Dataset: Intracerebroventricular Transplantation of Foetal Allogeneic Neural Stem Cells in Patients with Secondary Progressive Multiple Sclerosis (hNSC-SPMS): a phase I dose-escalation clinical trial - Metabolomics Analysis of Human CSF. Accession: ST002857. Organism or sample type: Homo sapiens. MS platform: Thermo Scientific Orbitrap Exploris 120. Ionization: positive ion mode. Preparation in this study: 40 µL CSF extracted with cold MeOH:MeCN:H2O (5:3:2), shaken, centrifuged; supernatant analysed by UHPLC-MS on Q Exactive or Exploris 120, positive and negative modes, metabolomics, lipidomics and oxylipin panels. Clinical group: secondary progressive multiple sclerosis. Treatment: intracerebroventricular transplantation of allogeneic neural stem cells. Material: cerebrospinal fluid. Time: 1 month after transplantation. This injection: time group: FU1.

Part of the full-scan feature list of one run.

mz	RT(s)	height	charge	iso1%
790.2486	137	4.3e5	1	63
264.0353	137	4.0e5	-	-
391.0912	137	3.7e5	-	-
782.0618	137	3.4e5	-	-
793.5592	137	3.1e5	2	94
806.0612	137	1.5e5	-	-
797.0849	137	9.2e4	1	48
100.5101	137	8.0e4	-	-
760.2379	137	5.9e4	1	63
912.1976	137	5.5e4	-	-
563.0901	137	4.4e5	1	38
558.1348	137	3.5e5	-	-
523.0976	137	1.7e5	-	-
560.1315	137	1.2e5	-	-
199.1693	137	7.4e4	-	-
817.5588	137	6.8e4	-	-
365.2988	137	4.9e4	-	-
209.1536	138	3.9e5	-	-
299.0618	138	2.5e5	-	-
166.0975	138	5.1e4	-	-
429.0888	138	8.1e5	1	26
225.0429	138	1.2e5	-	-
248.0589	138	9.7e4	-	-
300.0611	138	4.8e4	-	-
315.0931	138	3.6e5	-	-
355.0700	138	1.8e5	1	15
645.1907	138	1.3e5	1	61
595.1374	138	1.3e5	1	44
105.9537	139	4.7e5	-	-
291.1956	139	4.7e5	-	-
276.1595	139	3.5e5	-	-
451.0580	139	9.0e4	-	-
473.0399	139	6.7e4	-	-
649.1457	139	6.2e4	-	-
696.1156	139	5.4e4	1	48
693.1174	139	3.6e5	1	57
644.1901	139	2.6e5	-	-
795.2040	139	2.2e5	-	-
485.1128	139	2.0e5	1	37
463.1309	139	1.4e5	1	35
931.2044	139	9.2e4	1	86
653.1252	139	5.3e4	-	-
480.1576	139	5.2e4	-	-
361.5580	139	4.9e4	-	-
628.1952	139	6.8e5	1	57
633.1506	139	4.3e5	1	59
792.2466	139	1.8e5	1	49
926.2489	139	1.2e5	1	72
797.2021	139	1.1e5	1	43
357.0493	140	1.8e5	1	30
327.2142	140	6.6e4	-	-
929.2488	140	5.3e4	-	-
429.0889	140	6.1e5	1	26
933.2044	140	6.8e4	1	50
796.2046	140	1.2e5	-	-
449.1639	140	9.7e4	-	-
414.2276	141	2.8e5	-	-
309.2061	141	1.4e5	-	-
419.1831	141	2.8e5	-	-
197.1536	141	6.0e4	-	-
105.9536	141	6.1e5	-	-
99.0138	141	9.4e4	-	-
90.9768	141	3.0e5	-	-
209.1536	141	2.9e5	-	-
387.2719	141	9.8e4	-	-
807.0691	142	2.1e5	-	-
343.2455	142	1.6e5	-	-
637.1092	142	1.6e5	-	-
579.1058	142	9.9e4	1	45
211.1094	142	9.3e4	-	-
821.0844	142	5.5e4	-	-
267.1720	142	5.5e5	1	13
249.1850	142	2.7e5	-	-
289.1539	142	2.6e5	-	-
299.2193	142	2.3e5	-	-
809.0848	142	9.4e4	-	-
745.1547	142	7.5e4	-	-
763.1812	142	4.7e4	-	-
113.0711	142	8.0e5	-	-
124.0871	142	5.8e5	-	-
87.0918	142	8.1e4	-	-
746.1550	142	6.0e4	1	60
235.1693	143	2.7e5	-	-
781.0535	143	1.8e5	-	-
561.1292	143	5.1e4	-	-
80.0495	143	2.3e5	-	-
559.1316	143	1.9e5	-	-
355.2845	143	1.9e5	-	-
554.1761	143	1.8e5	1	41
808.0769	143	1.5e5	-	-
397.2926	143	5.2e5	1	24
357.3001	143	3.0e5	1	21
632.1538	143	8.8e4	-	-
793.5931	143	4.8e4	-	-
226.9515	144	5.0e5	-	-
417.3453	144	1.4e5	-	-
872.5393	144	1.3e5	1	52
158.9641	144	9.6e4	-	-
427.0678	144	8.1e4	-	-
874.5543	144	6.2e4	1	61
167.0554	144	7.9e5	1	4
298.0818	144	6.8e5	-	-
406.1385	144	5.3e5	1	24
830.5682	144	4.7e5	-	-
182.9851	144	4.1e5	-	-
149.0449	144	3.9e5	-	-
479.0814	144	3.8e5	-	-
190.0714	144	3.1e5	-	-
848.5395	144	2.9e5	-	-
443.0313	144	2.7e5	-	-
741.1960	144	1.7e5	-	-
778.5363	144	1.6e5	1	37
415.0873	144	1.5e5	-	-
135.0029	144	1.4e5	-	-
742.1963	144	1.3e5	-	-
850.5548	144	1.2e5	1	50
754.5365	144	1.0e5	1	51
788.5572	144	1.0e5	1	48
857.5866	144	9.7e4	1	53
393.1057	144	8.9e4	-	-
876.5705	144	8.3e4	-	-
168.0550	144	7.2e4	-	-
375.0952	144	6.6e4	-	-
242.5324	144	6.5e4	-	-
854.5676	144	5.6e4	-	-
300.0785	144	5.0e4	-	-
338.1091	144	4.9e4	-	-
814.5729	144	4.7e4	1	59
478.3218	144	1.0e5	-	-
150.0444	144	5.0e4	-	-
355.2843	144	6.8e5	-	-
390.3217	144	2.8e5	-	-
373.2949	144	2.5e5	-	-
399.2507	145	7.8e5	-	-
239.0950	145	2.7e5	-	-
383.2042	145	1.6e5	-	-
221.0841	145	1.0e5	-	-
421.2327	145	7.6e5	-	-
89.5068	145	3.6e5	-	-
130.5334	145	1.1e5	-	-
523.6010	145	2.5e5	-	-
150.1277	146	7.2e4	-	-
539.1294	146	4.7e5	-	-
447.0999	146	2.6e5	-	-
637.1094	146	2.5e5	-	-
249.0585	146	1.2e5	-	-
639.1082	146	8.5e4	-	-
248.0589	146	7.4e5	1	10
315.0931	146	5.8e5	-	-
359.0286	146	4.3e5	1	28
382.0445	146	3.6e5	1	25
322.0778	146	3.3e5	-	-
551.6324	146	2.8e5	-	-
693.1462	146	2.0e5	-	-
370.0566	146	2.0e5	2	50
671.1534	146	1.3e5	-	-
691.1394	146	2.4e5	-	-
739.1070	146	2.3e5	1	72
373.0806	146	1.8e5	-	-
301.0586	146	9.2e4	-	-
73.0465	146	9.0e4	-	-
729.1514	147	7.8e5	1	54
522.5976	147	6.5e5	-	-
775.1564	147	6.3e5	1	67
728.2296	147	5.9e5	1	63
723.1434	147	5.4e5	1	44
692.1453	147	2.0e5	-	-
716.2297	147	1.3e5	-	-
207.0322	147	9.3e4	-	-
299.0618	147	7.2e5	-	-
224.0632	147	6.7e5	-	-
281.0513	147	2.6e5	-	-
279.1591	147	1.8e5	-	-
341.0181	147	1.4e5	-	-
300.0612	147	1.4e5	-	-
449.1138	147	1.3e5	-	-
225.0430	147	1.1e5	-	-
69.0447	147	9.5e4	-	-
684.2034	147	8.3e4	-	-
316.0924	147	7.7e4	-	-
556.1556	147	4.9e5	-	-
308.0257	147	3.6e5	-	-
401.2874	147	2.9e5	-	-
523.1161	147	1.9e5	-	-
558.1531	147	1.4e5	-	-
843.1446	147	1.0e5	-	-
795.6098	147	1.0e5	-	-
264.0902	147	9.8e4	-	-
317.0898	147	8.6e4	-	-
768.5530	147	8.0e4	-	-
67.0416	147	1.2e5	-	-
87.0918	148	5.0e5	-	-
357.2613	148	3.1e5	-	-
100.0759	148	9.5e4	-	-
391.1089	148	9.1e4	-	-
88.0758	148	6.0e4	-	-
521.1183	148	3.4e5	1	52
313.2350	148	2.5e5	-	-
355.2846	148	2.3e5	-	-
390.3216	148	1.6e5	-	-
